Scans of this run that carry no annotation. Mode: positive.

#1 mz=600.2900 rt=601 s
# m/z	intensidad
131.0762	320
133.0910	418
164.9303	312
199.0441	495
206.0833	647
371.1690	706
409.2684	527
444.0139	615
448.1067	543
471.3889	527
561.6671	615
570.8241	999
578.3063	383
578.7891	312

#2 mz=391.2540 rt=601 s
# m/z	intensidad
121.1027	500
149.0193	534
155.0190	744
189.1272	337
219.1751	325
230.1620	279
235.1408	325
247.1600	383
255.2267	325
269.1211	302
292.1808	999
304.2720	453
351.2435	360
373.2384	616

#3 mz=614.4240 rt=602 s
# m/z	intensidad
133.0869	50
177.1135	21
227.2009	999
228.2054	83

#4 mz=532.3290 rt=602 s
# m/z	intensidad
109.0729	545
125.0988	532
249.1483	779
277.2230	441
297.2488	441
368.1388	584
368.2299	480
428.2975	649
451.1887	882
457.2882	999
487.2596	558
488.8383	519
491.2527	467
491.2936	701

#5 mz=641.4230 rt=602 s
# m/z	intensidad
89.0660	37
105.0705	45
109.0570	22
133.0833	74
133.0898	45
177.1150	27
227.2032	999
228.2029	133
290.2079	22
293.1358	26
293.9713	33
493.9727	29
619.3129	23
623.1764	27

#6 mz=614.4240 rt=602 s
# m/z	intensidad
133.0879	30
227.2001	999
228.2031	95
614.4192	27

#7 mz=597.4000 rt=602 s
# m/z	intensidad
89.0614	92
133.0845	29
135.1239	37
227.2011	999
228.2032	123
228.2150	54
271.2235	24
303.8862	27
331.1277	20
530.0330	60

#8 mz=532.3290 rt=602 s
# m/z	intensidad
89.0610	223
101.1218	342
207.0652	287
315.2332	327
331.2132	295
341.2022	510
365.1430	470
372.1665	478
388.1815	374
447.2387	255
451.1127	239
491.0909	271
498.3548	263
532.3322	999

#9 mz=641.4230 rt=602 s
# m/z	intensidad
89.0604	51
117.0880	26
123.0829	21
133.0869	59
133.0942	32
177.1121	28
227.2001	999
228.2155	54
483.2852	22
493.9012	22
531.9538	22
557.3195	23
600.3030	22
641.4167	71

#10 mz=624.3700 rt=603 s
# m/z	intensidad
171.1023	155
227.1130	64
227.1348	43
241.1664	34
308.2208	51
425.6955	47
483.3667	999
484.3682	456
484.3902	83
485.3877	35
516.6150	46
565.4356	58
602.3414	75
624.3651	136

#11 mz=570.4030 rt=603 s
# m/z	intensidad
133.0856	162
166.0924	179
177.1180	196
199.1456	175
227.2013	999
354.1866	209
371.1539	223
371.1690	618
372.1744	568
416.1748	175
445.7554	226
524.4035	337
530.8184	196
570.4111	294

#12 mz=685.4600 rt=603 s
# m/z	intensidad
133.0892	21
177.1176	25
225.1927	44
227.2023	999
228.2048	89
271.2324	27
321.2159	21
356.0925	25
371.1604	134
535.2685	40
606.4370	22
641.4338	28
643.2322	34
668.3394	25

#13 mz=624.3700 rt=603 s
# m/z	intensidad
231.1831	27
245.1226	24
313.1868	38
371.1583	21
421.2114	22
455.1602	31
468.2581	22
483.3683	999
484.3765	351
583.1478	20
584.2567	25
606.3986	24

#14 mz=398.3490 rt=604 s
# m/z	intensidad
96.0815	999
108.0811	548
143.0095	238
195.0708	225
196.0795	231
227.1982	256
251.1754	225
310.2789	177
329.1871	201
337.6838	262
357.1768	238
357.2540	195
380.3227	189
389.2602	183

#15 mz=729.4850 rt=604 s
# m/z	intensidad
73.0294	28
89.0660	41
90.0708	52
133.0806	48
161.1211	31
175.0383	41
177.1135	78
227.2037	999
228.2041	130
504.2732	33
611.2004	60
627.5781	47
677.3629	29
729.4882	47

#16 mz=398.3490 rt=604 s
# m/z	intensidad
96.0790	344
96.0855	999
108.0876	263
144.0813	268
151.1095	231
169.0897	225
187.0820	194
217.1004	175
255.2126	206
256.1358	244
270.1591	212
330.1938	212
357.1374	237
357.2385	187

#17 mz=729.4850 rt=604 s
# m/z	intensidad
89.0467	76
163.0752	71
227.2007	999
271.2362	80
351.1754	67
359.2918	76
541.2545	97
569.2823	82
582.1393	86
607.3814	101
647.4050	71
648.1586	67
648.4221	71
660.6785	80

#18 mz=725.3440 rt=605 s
# m/z	intensidad
325.2357	20
378.9854	66
435.7121	23
565.1743	23
605.3278	24
606.3196	27
640.1907	18
643.2736	21
665.3150	43
665.3382	129
665.3679	23
666.3344	80
700.3795	19
725.3500	999

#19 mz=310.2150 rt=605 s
# m/z	intensidad
119.0841	65
172.0898	73
197.1344	85
213.0485	67
216.1592	59
238.0783	79
250.1708	138
251.0942	202
252.1004	148
265.1059	340
266.1985	61
292.2092	128
294.1484	999
310.2114	81

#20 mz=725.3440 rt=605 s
# m/z	intensidad
210.0985	119
211.0877	122
401.1595	82
410.2017	106
412.1976	93
545.2800	82
605.2810	104
605.3133	106
638.6508	100
665.3340	999
665.3795	154
666.3434	506
681.1702	102
685.3750	111

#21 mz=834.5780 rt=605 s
# m/z	intensidad
221.1445	185
227.2009	981
227.2207	188
228.2015	92
360.2824	100
403.3130	114
454.3467	105
603.7843	129
617.3682	97
676.1675	85
719.3304	100
817.5569	182
818.5594	190
834.5877	999

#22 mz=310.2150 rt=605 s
# m/z	intensidad
123.1102	120
149.1432	111
179.1852	173
192.0929	125
197.1244	196
240.2279	120
254.1101	142
254.1946	205
265.1094	601
280.2184	129
294.1266	164
294.1455	999
294.1609	359
310.2161	142

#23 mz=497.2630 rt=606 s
# m/z	intensidad
157.0139	118
210.1257	98
210.1537	171
238.1042	114
283.1668	114
331.2017	114
364.2098	236
371.1674	999
376.2089	228
411.1934	297
457.3138	321
457.3517	106
470.2703	114
479.4209	106

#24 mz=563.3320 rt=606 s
# m/z	intensidad
205.1309	112
323.1568	187
345.1630	119
351.1832	115
365.6628	119
443.2748	94
482.1901	94
482.2455	191
483.0594	97
521.4253	101
523.3341	137
545.4312	97
546.0569	162
563.3338	999

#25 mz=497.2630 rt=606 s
# m/z	intensidad
89.0611	337
109.0606	230
132.9611	367
229.1550	222
248.7350	268
269.0550	865
292.1660	306
303.2050	253
360.0942	643
371.1647	999
376.2003	306
414.1617	337
427.3327	214
479.2817	214

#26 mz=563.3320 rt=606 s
# m/z	intensidad
93.0196	999
158.0640	272
159.0281	284
161.0614	295
254.2294	420
324.2872	352
331.7483	715
475.3854	352
504.3384	534
519.3835	295
528.3277	340
541.3089	431
545.4470	295
554.8162	488

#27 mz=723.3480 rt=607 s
# m/z	intensidad
87.0447	73
149.0620	40
253.1151	36
293.1826	33
322.1478	85
383.9581	45
547.2036	70
549.3577	68
570.2952	55
642.2640	38
668.3499	103
687.4042	46
687.4308	61
723.3510	999

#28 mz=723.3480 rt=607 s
# m/z	intensidad
89.0644	56
207.1396	33
237.0851	35
238.1184	31
287.1734	27
567.3568	33
569.2740	36
597.2620	41
621.4667	28
663.3907	29
682.3820	30
683.3806	35
704.3578	56
723.3548	999

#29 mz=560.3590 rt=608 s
# m/z	intensidad
103.0415	999
135.0839	408
147.0700	408
175.1035	456
273.2320	456
279.1694	888
291.2397	468
389.2674	743
437.2318	468
463.2729	492
464.2856	636
482.2391	468
519.7735	683
560.3612	516

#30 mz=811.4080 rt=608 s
# m/z	intensidad
263.1653	44
403.1155	72
485.2877	79
506.1493	51
541.3185	46
647.8812	56
719.8902	84
730.2778	50
765.2069	58
770.3384	82
771.2964	68
771.3194	94
801.0714	126
811.4034	999

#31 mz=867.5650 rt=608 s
# m/z	intensidad
83.0675	87
165.0956	75
297.1507	50
328.9103	43
371.1844	107
507.1490	50
634.8208	55
731.4756	56
735.3422	49
746.4523	41
801.7505	50
859.4642	119
859.9532	58
867.5718	999

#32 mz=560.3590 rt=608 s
# m/z	intensidad
89.0619	999
121.0722	287
131.0740	988
167.1118	597
179.1060	838
209.1272	287
247.1989	287
277.0788	299
291.2413	494
372.1627	413
460.2002	299
501.3675	712
532.1830	299
543.3668	609

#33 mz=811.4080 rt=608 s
# m/z	intensidad
383.2891	69
455.2578	98
464.2229	71
501.1236	103
537.3501	69
615.2159	76
659.4105	105
731.2886	465
731.3184	162
771.3163	137
779.8632	110
786.8994	81
793.5151	74
811.4185	999

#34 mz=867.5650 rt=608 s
# m/z	intensidad
248.0991	48
325.1536	39
432.2744	47
435.0943	79
519.3935	83
670.2638	37
673.5503	53
678.8575	53
704.9490	36
743.8587	43
764.5101	49
851.3422	35
859.9637	62
867.5586	999

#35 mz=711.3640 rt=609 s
# m/z	intensidad
124.0431	84
237.1117	118
262.1468	94
370.3036	102
382.1560	86
460.6753	94
558.1675	107
571.3809	94
617.7105	92
648.3292	86
651.3403	250
651.3629	169
682.3862	120
711.3726	999

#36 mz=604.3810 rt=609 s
# m/z	intensidad
103.0495	302
147.0638	226
150.1412	270
222.1540	314
236.1280	195
261.1615	251
291.2365	999
433.3160	207
443.9109	415
480.2924	308
516.3176	258
536.3335	251
548.2182	377
588.3468	484

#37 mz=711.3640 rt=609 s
# m/z	intensidad
110.0404	51
323.1878	43
339.2004	43
404.1190	44
421.1757	45
501.1265	51
539.2056	47
540.3903	46
591.3345	47
592.3346	62
619.1439	41
651.3449	134
679.3972	43
711.3699	999

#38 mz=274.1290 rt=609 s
# m/z	intensidad
88.0763	418
93.0740	192
105.0748	296
176.9028	237
182.0888	226
183.0983	203
193.0557	175
225.8785	198
233.1356	372
256.2627	214
259.1277	333
259.1394	999
260.1531	463
265.0113	412

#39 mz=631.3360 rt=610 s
# m/z	intensidad
133.0917	68
177.1748	61
349.1543	94
370.2228	89
372.1660	61
382.0968	36
388.1510	55
405.1085	50
438.9497	59
459.7768	48
505.3122	57
550.2009	52
591.3159	91
631.3441	999

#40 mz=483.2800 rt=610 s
# m/z	intensidad
151.0978	304
201.0415	315
205.1934	358
227.1445	358
229.1234	478
297.0926	337
315.1963	358
322.3282	358
333.1750	315
402.2125	304
405.3623	391
443.2434	999
463.1986	358
465.2887	358

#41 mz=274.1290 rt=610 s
# m/z	intensidad
79.0565	162
93.0595	129
105.0677	373
105.0776	332
106.0798	336
135.1225	137
182.0956	999
183.1064	212
192.1149	149
233.1186	220
233.1438	242
256.2722	444
259.1413	270
274.1317	422

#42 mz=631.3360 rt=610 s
# m/z	intensidad
86.0595	36
96.9272	51
133.0742	127
147.0625	35
174.1468	54
211.1358	35
247.1220	42
425.2739	46
462.2882	38
477.3333	49
479.6569	49
482.3447	35
591.3224	36
631.3353	999

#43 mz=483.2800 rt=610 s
# m/z	intensidad
178.1620	312
213.1587	250
229.0511	250
265.1941	375
346.2724	270
379.2762	260
384.2878	302
384.3025	281
400.2284	260
402.2013	458
409.2229	364
437.2513	291
442.2971	915
443.2252	999

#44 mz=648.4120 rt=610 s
# m/z	intensidad
103.0407	226
177.1146	226
191.0955	260
231.1432	209
235.1307	271
383.1501	316
406.2331	198
424.2621	209
476.9378	463
505.2769	192
574.3430	429
617.3156	384
631.4241	423
648.4099	999

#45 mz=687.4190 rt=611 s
# m/z	intensidad
111.0789	400
133.0852	520
133.0929	426
147.1000	413
290.2236	999
301.2779	759
341.2715	466
352.2924	426
368.2886	386
561.8298	373
575.4144	413
615.2303	426
642.3567	506
669.4402	546

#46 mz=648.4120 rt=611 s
# m/z	intensidad
103.0392	999
166.1308	356
207.1242	539
219.1193	472
229.8454	318
291.2304	558
291.2448	302
335.1248	395
335.2574	449
336.2652	426
426.2250	302
505.2549	341
584.1141	325
631.4138	410

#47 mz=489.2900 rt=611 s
# m/z	intensidad
117.9599	139
133.1066	114
273.1674	125
365.1553	97
366.1454	999
385.3180	101
391.2590	90
402.3001	184
427.3253	222
448.2498	94
451.3701	104
456.2503	107
475.5761	107
489.2899	475

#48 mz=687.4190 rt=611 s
# m/z	intensidad
97.1058	741
116.1169	693
131.0732	451
131.1084	483
283.1795	467
459.3806	516
503.3074	532
531.2682	580
541.3371	693
556.1971	483
560.0245	790
653.2627	612
653.8700	516
671.5039	999

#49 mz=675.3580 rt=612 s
# m/z	intensidad
244.1487	115
371.1776	126
433.1383	73
460.2987	142
491.3153	78
555.2641	85
587.2380	69
588.3290	80
591.1689	129
615.4069	124
620.3132	67
646.3649	140
675.3492	339
675.3672	999

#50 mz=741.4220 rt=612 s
# m/z	intensidad
139.0800	874
230.0271	645
278.3013	687
308.8703	666
371.1606	999
457.2574	500
460.1285	770
463.2815	770
463.3109	500
473.3045	749
572.7841	562
676.8444	603
700.3446	687
727.2751	645

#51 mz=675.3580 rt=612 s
# m/z	intensidad
208.1471	116
366.2108	173
442.2459	100
446.7405	110
466.5407	149
477.2666	110
604.2364	110
613.4111	103
613.4769	176
617.0438	116
652.8885	143
655.0294	103
660.3762	133
675.3544	999

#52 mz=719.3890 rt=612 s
# m/z	intensidad
237.1512	40
319.2139	70
333.9841	44
339.1371	50
371.1728	96
387.1560	74
435.2793	43
453.2691	53
483.3807	70
565.3147	38
615.3441	44
622.3528	77
715.1541	217
719.3955	999

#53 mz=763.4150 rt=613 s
# m/z	intensidad
103.0409	337
113.0648	449
131.0710	314
243.9926	674
309.0847	371
313.1709	393
426.1671	326
451.2793	404
511.0687	348
584.6223	382
661.2360	404
701.1033	382
704.7306	472
706.4757	999

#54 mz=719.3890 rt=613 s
# m/z	intensidad
133.0956	78
163.1186	65
163.1537	73
171.0772	71
364.1707	65
505.2619	86
519.3896	111
559.7206	82
583.3085	65
590.2914	115
616.2662	195
620.4101	61
637.3819	84
719.3953	999

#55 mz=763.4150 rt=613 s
# m/z	intensidad
191.1615	931
233.9076	559
405.9236	474
411.8666	508
424.2700	762
583.2007	491
613.8220	847
616.4354	694
620.2424	542
638.0003	999
639.5323	576
728.4592	644
736.0507	711
741.3267	474

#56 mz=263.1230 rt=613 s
# m/z	intensidad
91.0577	196
109.0531	361
154.1373	304
189.1308	247
192.0917	247
208.1209	585
221.1054	235
221.1187	999
221.1344	299
221.1463	720
223.0508	203
233.9455	355
235.1345	266
246.2205	361

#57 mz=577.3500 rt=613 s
# m/z	intensidad
197.1584	512
222.1691	999
233.1531	536
258.0988	426
311.0970	536
325.8678	402
370.0694	402
463.3426	536
471.4324	463
495.3011	475
515.4034	585
531.2613	767
543.3547	487
559.4233	426

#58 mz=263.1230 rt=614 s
# m/z	intensidad
91.0608	358
165.0868	509
192.0929	556
193.1136	434
194.1095	320
205.1049	641
207.1147	377
208.1118	999
221.1194	990
223.2112	377
235.1470	565
248.0721	311
248.1044	465
263.1266	443

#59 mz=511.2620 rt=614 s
# m/z	intensidad
114.0708	159
123.0470	200
196.1115	999
205.1579	143
240.0960	220
241.1810	246
271.1294	205
295.1509	210
297.1628	323
366.1769	169
386.1990	154
409.3594	210
451.2801	277
455.2625	159

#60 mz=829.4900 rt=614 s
# m/z	intensidad
101.0641	20
123.0841	21
354.2580	22
357.1854	25
371.1696	23
373.1728	22
483.3455	23
519.2794	23
596.3035	27
624.4694	33
637.1181	25
703.8600	29
733.4003	59
829.4918	999

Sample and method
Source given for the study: cover crops
Preparation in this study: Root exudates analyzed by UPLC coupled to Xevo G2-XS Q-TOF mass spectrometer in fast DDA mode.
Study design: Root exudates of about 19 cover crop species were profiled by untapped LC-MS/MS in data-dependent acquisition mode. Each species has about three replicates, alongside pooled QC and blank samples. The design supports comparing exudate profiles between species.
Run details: material: root exudate
Data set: CoverCrop RootExudates LCMS/MS DDA
Keywords: cover crops
